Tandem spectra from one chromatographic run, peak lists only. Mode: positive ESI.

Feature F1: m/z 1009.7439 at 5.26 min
111.0473 (3), 129.0555 (2), 135.1196 (7), 153.1305 (63), 154.1341 (6), 171.1419 (100), 172.1435 (9), 189.1523 (31), 190.1515 (5), 239.0950 (5), 257.1095 (5), 275.1139 (5), 293.1256 (13), 341.2708 (17), 342.2750 (3), 359.2835 (17), 360.2847 (5)

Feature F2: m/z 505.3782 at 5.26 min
69.0741 (4), 79.0577 (2), 93.0792 (2), 95.0883 (4), 97.0686 (9), 107.0892 (6), 109.1055 (3), 135.1211 (22), 153.1311 (100), 154.1360 (12), 171.1416 (56), 172.1447 (6)

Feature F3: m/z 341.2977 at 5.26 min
153.1371 (32), 158.0426 (32), 159.0673 (100), 162.0585 (96), 170.9990 (32), 172.0592 (33), 173.0856 (32), 174.0576 (57), 175.0615 (38), 176.0706 (42), 183.0659 (26), 186.0941 (33), 188.0734 (40), 200.1225 (26), 203.1125 (26), 230.1280 (33), 231.1154 (41), 242.1458 (30), 244.1337 (54), 245.1507 (30), 324.2355 (36), 339.2583 (29)

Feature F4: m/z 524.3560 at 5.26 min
135.1204 (5), 136.1264 (6), 153.1284 (24), 154.1326 (5), 158.9977 (7), 169.0522 (16), 171.1483 (8), 172.1345 (6), 189.1616 (5), 209.0880 (7), 211.1335 (57), 229.8670 (8), 245.1107 (10), 297.3616 (5), 329.1302 (7), 357.1922 (100), 358.2020 (6), 381.2639 (58), 382.2694 (11), 423.2742 (6), 433.2543 (11), 509.3154 (6)

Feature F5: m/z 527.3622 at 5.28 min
71.0538 (4), 169.0518 (13), 172.0760 (4), 187.0587 (8), 209.0880 (4), 211.1336 (61), 212.1395 (7), 242.1558 (6), 249.1692 (4), 284.1671 (3), 306.0195 (5), 310.8781 (4), 357.1913 (72), 358.1966 (8), 381.2630 (100), 382.2646 (15), 382.3931 (3), 385.2154 (5), 410.0107 (6), 427.2252 (4), 433.2458 (4), 509.3200 (4)

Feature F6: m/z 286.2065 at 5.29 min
104.0531 (8), 131.0725 (6), 147.0733 (9), 148.0761 (8), 158.0587 (6), 159.0700 (8), 160.0765 (6), 161.9774 (7), 162.0585 (6), 175.0652 (100), 175.9402 (6), 176.0706 (6), 179.0882 (11), 186.0589 (95), 187.0669 (17), 188.0761 (36), 200.0806 (7), 201.0827 (8), 202.0873 (10), 214.0949 (8), 284.2208 (6), 284.3390 (8)

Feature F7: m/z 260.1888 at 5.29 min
131.0506 (13), 147.0724 (22), 162.0538 (11), 174.0634 (7), 175.0643 (100), 186.0622 (15), 202.0873 (9), 258.1535 (8)

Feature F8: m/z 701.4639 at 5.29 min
153.1371 (21), 187.0634 (27), 187.9800 (24), 211.1436 (20), 239.1694 (26), 253.1494 (27), 287.1837 (17), 315.1147 (76), 316.1277 (14), 317.1017 (23), 342.1410 (18), 357.2193 (18), 358.2194 (45), 374.1735 (26), 385.2279 (25), 409.2948 (100), 410.2950 (45), 503.2477 (22), 531.2772 (13), 555.3523 (89), 556.3647 (23)

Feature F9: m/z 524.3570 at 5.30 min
125.0000 (8), 129.0589 (10), 153.1292 (16), 158.0186 (9), 169.0497 (11), 171.1439 (26), 173.1479 (11), 209.1156 (11), 211.1341 (62), 228.1115 (9), 245.0309 (9), 263.1343 (8), 270.1078 (14), 306.1199 (9), 323.2609 (10), 357.1890 (35), 358.1905 (8), 381.2624 (100), 382.2635 (12), 483.0638 (8), 509.3155 (11), 521.3912 (11)

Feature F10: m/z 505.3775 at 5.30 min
79.0577 (5), 83.0920 (8), 97.0679 (8), 107.0853 (3), 109.1065 (4), 110.1142 (3), 111.0906 (3), 115.1126 (5), 129.1313 (6), 135.1188 (29), 136.1264 (3), 153.1302 (100), 154.1319 (6), 163.1452 (4), 171.1417 (46), 172.1429 (3), 273.2282 (4), 294.2372 (3), 324.0866 (3)

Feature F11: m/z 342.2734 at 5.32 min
158.0623 (13), 159.0716 (100), 160.0766 (14), 169.0873 (17), 172.0775 (90), 173.0824 (28), 174.0665 (13), 175.0689 (40), 176.0707 (26), 184.0851 (11), 186.0935 (13), 188.0754 (23), 190.0306 (14), 202.0914 (26), 214.1229 (12), 226.1326 (18), 228.1331 (25), 231.9593 (18), 235.0764 (17), 244.1407 (40), 324.2352 (23), 340.2468 (12)

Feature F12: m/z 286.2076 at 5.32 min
104.0532 (13), 116.0651 (10), 118.0720 (10), 132.0469 (12), 144.0778 (9), 146.0529 (18), 147.0695 (15), 159.0701 (9), 162.0585 (22), 174.0642 (19), 175.0658 (100), 176.0695 (33), 183.0746 (9), 184.0825 (8), 186.0588 (95), 187.0548 (8), 188.0746 (51), 189.0806 (24), 201.0701 (11), 202.0842 (13), 214.0856 (11), 240.1464 (7)

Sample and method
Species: Pseudomonas aeruginosa
MS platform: microTOF LC
Preparation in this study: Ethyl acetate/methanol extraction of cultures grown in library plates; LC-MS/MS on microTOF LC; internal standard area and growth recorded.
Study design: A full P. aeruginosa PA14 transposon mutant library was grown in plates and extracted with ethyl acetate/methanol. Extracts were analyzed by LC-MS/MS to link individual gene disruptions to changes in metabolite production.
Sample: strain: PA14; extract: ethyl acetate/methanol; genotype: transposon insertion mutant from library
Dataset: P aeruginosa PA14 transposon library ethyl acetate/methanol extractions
